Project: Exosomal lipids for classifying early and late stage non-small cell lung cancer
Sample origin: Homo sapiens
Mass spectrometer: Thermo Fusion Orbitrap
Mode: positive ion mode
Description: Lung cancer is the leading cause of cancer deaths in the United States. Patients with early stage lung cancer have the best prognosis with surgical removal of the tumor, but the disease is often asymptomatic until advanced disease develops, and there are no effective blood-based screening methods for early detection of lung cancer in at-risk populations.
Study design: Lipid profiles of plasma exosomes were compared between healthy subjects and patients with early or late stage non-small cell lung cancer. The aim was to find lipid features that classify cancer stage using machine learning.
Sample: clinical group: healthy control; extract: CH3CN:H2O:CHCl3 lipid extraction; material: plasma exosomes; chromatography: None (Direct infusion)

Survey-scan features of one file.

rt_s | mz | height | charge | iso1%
517 | 433.331 | 2.7e4 | - | -
522 | 786.601 | 5.5e5 | - | -
522 | 812.616 | 4.7e4 | - | -
527 | 623.453 | 4.4e4 | - | -
527 | 734.570 | 3.6e4 | - | -
527 | 301.205 | 3.4e4 | - | -
527 | 491.374 | 3.2e4 | - | -
527 | 299.306 | 3.2e4 | - | -
527 | 467.244 | 3.2e4 | - | -
527 | 488.301 | 2.9e4 | - | -
533 | 505.174 | 3.6e4 | - | -
538 | 400.379 | 2.3e4 | - | -
544 | 876.801 | 9.6e4 | - | -
544 | 404.915 | 3.5e4 | - | -
544 | 671.848 | 2.8e4 | - | -
549 | 465.143 | 3.5e4 | - | -
549 | 227.955 | 2.6e4 | - | -
549 | 903.821 | 2.3e4 | - | -
554 | 356.069 | 3.1e4 | - | -
554 | 220.182 | 2.7e4 | - | -
560 | 232.908 | 3.4e4 | - | -
560 | 294.240 | 2.8e4 | - | -
581 | 533.205 | 3.2e4 | - | -
581 | 336.927 | 3.1e4 | - | -
581 | 356.909 | 2.7e4 | - | -
587 | 664.887 | 3.6e4 | - | -
587 | 896.797 | 3.0e4 | - | -
587 | 354.895 | 2.8e4 | - | -
587 | 256.962 | 2.7e4 | - | -
587 | 568.893 | 2.6e4 | - | -
597 | 1214.119 | 4.9e4 | - | -
597 | 815.700 | 4.3e4 | - | -
597 | 369.199 | 4.1e4 | - | -
597 | 719.854 | 4.0e4 | - | -
597 | 845.111 | 3.5e4 | - | -
597 | 397.230 | 3.5e4 | - | -
597 | 1214.060 | 3.3e4 | - | -
597 | 732.874 | 2.6e4 | - | -
